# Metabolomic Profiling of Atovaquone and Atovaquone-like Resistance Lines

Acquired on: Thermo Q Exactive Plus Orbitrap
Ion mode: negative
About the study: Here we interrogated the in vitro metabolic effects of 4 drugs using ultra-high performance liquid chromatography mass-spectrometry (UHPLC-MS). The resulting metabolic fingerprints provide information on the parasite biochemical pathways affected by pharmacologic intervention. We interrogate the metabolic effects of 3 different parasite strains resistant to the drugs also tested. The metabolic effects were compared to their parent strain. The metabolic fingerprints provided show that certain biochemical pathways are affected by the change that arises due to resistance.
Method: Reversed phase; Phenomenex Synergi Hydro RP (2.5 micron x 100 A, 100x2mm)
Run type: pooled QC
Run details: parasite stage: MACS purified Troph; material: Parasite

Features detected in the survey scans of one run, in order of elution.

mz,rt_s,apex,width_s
143.032,570,1.3e5,9
254.959,570,1.3e5,85
178.973,571,7.0e5,62
181.010,571,3.6e5,101
209.005,571,2.7e5,100
100.934,571,2.6e5,8
119.035,571,2.3e5,13
160.999,571,1.7e5,20
267.046,571,1.6e5,102
146.966,571,1.4e5,12
157.048,571,1.4e5,9
188.018,571,1.4e5,15
260.976,571,1.2e5,78
118.969,571,1.1e5,7
154.928,571,1.1e5,17
352.064,571,1.0e5,7
129.092,571,9.7e4,96
320.093,574,2.8e5,9
297.067,582,1.4e5,8
161.046,582,1.1e5,9
229.012,583,1.7e5,14
144.030,584,2.0e5,8
204.124,586,1.8e5,43
306.050,588,1.5e5,12
148.007,595,2.2e5,9
145.051,598,5.8e5,10
329.125,600,2.8e5,8
205.029,600,2.6e5,8
269.103,600,1.8e5,7
305.080,600,1.3e5,8
352.065,613,1.2e5,8
267.096,617,2.3e5,8
213.017,619,4.2e5,10
133.051,619,1.3e5,12
310.169,622,3.5e5,56
297.188,622,2.5e5,53
372.171,624,3.4e5,62
274.203,625,3.1e5,78
405.032,625,1.8e5,7
298.164,627,1.1e5,51
313.081,629,4.9e5,11
451.352,629,1.0e5,42
485.135,630,1.8e5,7
378.188,631,2.3e5,54
276.199,632,4.4e5,52
170.082,632,1.5e5,89
275.203,632,1.1e5,51
352.065,632,2.5e5,10
429.370,632,1.9e5,38
426.164,632,1.3e5,11
306.229,634,1.5e5,51
282.169,634,1.5e5,60
255.010,637,1.1e5,7
381.010,638,1.6e5,99
189.008,640,2.4e5,106
256.996,640,1.3e5,101
384.033,643,1.7e5,7
369.022,645,5.2e5,8
695.088,645,1.9e5,6
204.124,645,1.4e5,20
445.017,645,1.0e5,7
348.038,645,9.7e4,7
259.130,645,3.4e5,8
171.066,647,1.1e5,19
305.023,652,2.7e5,101
141.055,652,1.2e5,5
200.166,652,2.9e5,81
216.160,652,1.2e5,38
263.013,652,9.7e4,99
348.087,655,1.9e5,7
337.045,655,1.0e5,6
209.059,655,1.3e5,25
141.055,655,1.2e5,4
219.087,658,2.2e5,15
352.159,658,1.4e5,16
173.082,659,3.0e5,23
376.119,659,1.6e5,7
141.055,659,1.3e5,4
177.077,660,1.8e5,20
131.035,660,1.3e5,11
213.038,660,2.3e5,15
131.071,660,1.3e5,22
423.153,661,3.5e5,6
195.033,663,7.4e5,8
127.040,663,2.7e5,7
127.077,663,1.4e5,7
114.093,663,5.3e5,19
289.214,663,5.0e5,28
199.059,663,3.9e5,6
145.051,663,3.6e5,10
160.936,663,3.3e5,82
345.276,663,2.1e5,132
265.169,663,1.5e5,22
117.929,663,1.3e5,81
229.012,664,1.7e5,10
115.921,664,6.3e5,40
130.944,664,6.3e5,25
204.124,664,2.2e5,25
373.308,666,6.4e5,15
141.056,666,3.1e5,3
166.975,666,1.1e5,5
199.001,666,4.3e5,5
277.086,666,1.3e5,6
421.043,667,1.4e5,4
158.527,667,1.1e5,3
321.049,667,1.0e5,5
635.123,667,7.5e5,4
237.092,667,6.6e5,6
657.105,667,2.6e5,4
429.370,667,2.3e5,13
211.038,667,2.0e5,6
415.035,667,1.8e5,4
415.026,667,1.5e5,9
136.077,667,1.3e5,7
155.464,667,1.2e5,5
159.023,668,1.2e5,4
341.318,669,3.2e5,5
664.122,669,3.1e5,4
343.041,669,2.5e5,5
428.059,669,1.4e5,7
143.035,669,1.2e5,17
579.104,669,1.3e5,4
540.206,670,5.7e5,6
285.255,670,1.5e5,8
801.251,670,1.5e5,4
359.292,670,1.2e5,7
431.251,670,1.2e5,7
344.245,670,1.1e5,14
332.147,670,4.8e5,5
210.150,670,4.2e5,7
206.119,670,2.7e5,6
139.001,670,2.1e5,6
230.022,670,2.0e5,6
147.030,670,9.9e4,5
505.167,671,2.6e5,7
513.210,671,2.0e5,7
243.049,671,1.6e5,6
185.007,672,1.5e5,7
221.004,672,2.9e5,7
296.991,673,2.6e5,5
275.009,673,2.4e5,5
344.281,673,1.4e5,21
581.153,673,1.1e5,6
174.978,673,9.9e4,7
220.996,674,2.7e5,16
201.026,675,3.6e5,16
374.993,675,4.7e5,10
373.174,675,1.1e5,12
261.029,677,2.7e5,23
372.171,677,6.5e5,13
381.010,677,2.8e5,23
192.959,677,1.9e5,20
254.959,677,1.6e5,18
403.024,677,1.2e5,19
284.991,678,2.9e5,15
160.936,678,2.3e5,18
316.979,678,1.1e5,19
116.929,678,3.9e5,60
204.028,678,1.5e5,6
454.174,678,1.3e5,15
247.014,678,1.0e5,17
231.019,679,1.9e5,37
400.202,679,1.1e5,18
241.070,680,1.6e5,7
116.035,680,1.5e5,18
330.167,680,1.3e5,7
297.188,680,1.1e5,29
218.103,682,2.9e5,7
361.046,683,2.3e5,7
378.188,683,1.2e5,30
178.973,686,2.1e5,56
246.038,686,1.9e5,56
394.124,686,1.8e5,7
313.022,686,1.0e5,23
279.099,688,1.3e5,7
409.041,688,1.2e5,44
327.038,689,5.7e5,54
209.059,689,2.3e5,29
263.007,689,2.2e5,49
116.973,689,1.1e5,54
261.134,689,1.2e5,32
355.069,691,2.3e5,49
262.130,692,1.7e5,31
267.046,692,9.9e4,54
273.066,692,5.0e5,51
321.232,693,1.2e5,56
213.075,694,1.2e5,20
251.051,694,5.5e5,50
265.032,694,1.7e5,6
333.055,694,1.1e5,48
216.161,695,2.2e5,50
173.082,698,4.3e5,36
232.119,699,2.6e5,47
510.218,700,2.5e5,7
204.124,700,2.5e5,56
155.033,700,2.4e5,53
147.066,701,9.9e4,37
141.056,702,4.5e5,40
230.176,704,2.7e5,54
359.158,704,2.5e5,7
189.077,704,1.5e5,16
219.087,704,1.4e5,5
228.197,704,1.2e5,37
213.075,704,1.3e5,6
180.067,707,1.1e5,7
213.075,707,1.3e5,3
138.020,710,3.7e5,8
246.135,710,2.3e5,51
186.114,710,2.1e5,49
151.061,710,1.8e5,2
183.027,711,4.4e5,28
279.083,711,2.1e5,46
213.075,711,1.4e5,4
330.061,711,1.0e5,7
174.114,712,1.5e5,55
389.168,713,2.7e5,7
356.104,713,3.6e5,6
151.061,715,1.8e5,4
260.150,715,1.4e5,51
196.092,716,2.2e5,55
213.075,716,1.3e5,6
352.159,716,1.2e5,38
211.059,716,1.1e5,32
247.174,716,1.8e5,35
228.160,718,1.3e5,115
224.127,718,1.3e5,37
243.171,718,1.0e5,10
131.071,718,3.1e5,29
354.129,718,2.5e5,7
151.061,718,1.9e5,5
213.075,719,1.1e5,3
204.121,720,1.2e5,39
152.072,721,3.8e5,6
235.119,721,1.4e5,59
228.088,721,9.9e4,7
262.166,722,1.1e5,53
374.311,722,9.8e4,58
154.087,723,3.8e5,37
283.055,726,1.4e5,9
194.095,726,6.3e5,56
114.092,726,5.7e5,35
373.308,726,4.4e5,59
157.051,726,2.7e5,12
151.061,726,1.9e5,10
161.045,726,1.8e5,5
269.039,726,1.7e5,6
150.056,726,1.7e5,36
304.079,726,1.7e5,14
229.047,726,1.4e5,7
173.129,726,1.1e5,116
153.016,726,9.9e4,59
229.192,727,3.1e5,47
261.055,727,2.0e5,7
213.075,727,1.2e5,10
357.276,727,1.1e5,49
159.122,727,1.0e5,41
274.166,727,9.9e4,54
245.114,729,4.1e5,6
297.070,729,1.8e5,4
185.082,729,1.8e5,11
272.223,729,1.2e5,13
368.108,729,1.0e5,4
161.046,730,3.8e5,4
201.169,730,1.1e5,19
318.094,730,2.4e5,6
355.007,730,1.2e5,5
279.021,731,3.8e5,5
285.070,731,2.9e5,13
232.995,731,1.5e5,6
301.035,731,9.6e4,4
273.004,731,7.5e5,15
154.012,731,1.8e5,15
395.043,731,1.8e5,4
301.065,731,1.5e5,5
159.030,731,1.2e5,11
333.026,731,1.2e5,14
197.018,732,4.8e5,15
175.010,732,1.8e5,5
389.027,732,1.8e5,11
451.132,732,1.7e5,5
175.061,733,3.4e5,2
151.061,733,1.7e5,4
116.007,733,1.1e5,3
449.048,733,1.1e5,11
275.961,734,1.4e5,6
157.025,734,7.2e5,7
549.105,734,6.2e5,8
571.087,734,2.6e5,10
725.149,734,2.4e5,7
174.707,734,2.4e5,6
127.466,734,2.3e5,7
565.070,734,2.0e5,9
273.013,734,1.9e5,10
741.114,734,1.9e5,7
363.035,734,1.5e5,7
175.365,734,1.1e5,7
352.077,735,3.7e5,6
527.123,735,1.8e5,6
175.367,735,9.7e4,6
200.036,735,9.6e4,9
191.020,735,9.6e4,12
175.012,736,5.5e5,6
175.019,736,2.5e5,5
201.032,736,2.4e5,9
175.077,736,2.1e5,10
174.994,736,1.9e5,9
417.199,736,1.9e5,7
175.056,736,1.8e5,7
132.015,736,1.6e5,4
132.021,736,1.3e5,5
132.047,736,1.2e5,2
175.053,737,3.6e5,3
151.061,737,1.4e5,3
132.041,737,1.3e5,5
747.131,737,1.2e5,9
275.962,737,1.1e5,5
117.019,737,1.3e5,5
221.038,737,1.2e5,10
175.060,738,4.4e5,4
175.014,738,2.8e5,3
115.921,738,2.0e5,10
174.988,738,1.1e5,3
175.064,738,1.0e5,5
116.929,738,2.1e5,15
132.046,738,1.1e5,4
309.058,738,1.0e5,10
175.007,739,1.3e5,6
175.065,740,1.4e5,4
123.033,740,1.3e5,5
584.294,740,1.2e5,8
161.082,740,1.4e5,30
264.049,740,1.4e5,5
182.046,741,6.4e5,7
173.046,741,2.8e5,9
444.210,741,1.5e5,6
232.995,741,1.4e5,7
243.023,741,1.3e5,15
243.062,741,1.2e5,9
355.007,741,9.7e4,8
360.142,742,2.7e5,7
151.061,742,1.9e5,5
229.046,743,5.5e5,6
143.071,743,4.7e5,7
296.184,743,4.1e5,7
269.039,743,3.1e5,6
117.019,743,3.0e5,9
114.092,743,2.8e5,10
194.095,743,2.8e5,9
286.141,743,2.3e5,4
117.056,743,2.2e5,11
303.229,743,1.8e5,9
272.223,743,1.7e5,8
151.040,743,1.2e5,7
373.307,744,3.2e5,8
171.066,745,3.7e5,9
141.056,745,3.4e5,34
197.079,745,3.2e5,9
152.072,745,2.2e5,5
358.126,745,1.6e5,10
217.108,745,1.5e5,36
233.047,745,1.4e5,6
243.208,745,1.2e5,8
273.066,745,1.2e5,8
187.061,745,5.5e5,25
327.038,745,1.2e5,7
173.130,745,1.0e5,10
127.001,746,4.4e5,9
440.252,747,2.0e5,6
132.998,748,2.3e5,4
331.040,748,1.7e5,8
245.114,749,3.4e5,8
245.947,749,1.7e5,9
159.011,750,4.1e5,17
154.996,750,2.3e5,8
274.025,750,1.9e5,5
181.013,750,1.5e5,8
259.043,750,1.5e5,8
275.022,750,7.3e5,5
267.036,750,2.5e5,5
500.250,750,1.5e5,9
227.104,750,1.1e5,8
243.049,751,2.5e5,9
201.002,751,1.3e5,9
158.014,751,1.2e5,17
311.000,751,1.1e5,6
236.999,751,4.3e5,11
230.982,751,4.1e5,11
133.041,752,1.1e5,6
312.986,752,1.0e5,12
598.212,754,1.7e5,7
261.055,754,1.6e5,8
127.040,754,1.0e5,5
129.020,755,1.5e5,8
151.061,756,1.8e5,37
259.130,757,2.9e5,7
173.045,757,2.2e5,14
167.033,757,1.8e5,8
282.208,757,1.2e5,13
223.020,759,6.8e5,19
185.043,759,5.5e5,20
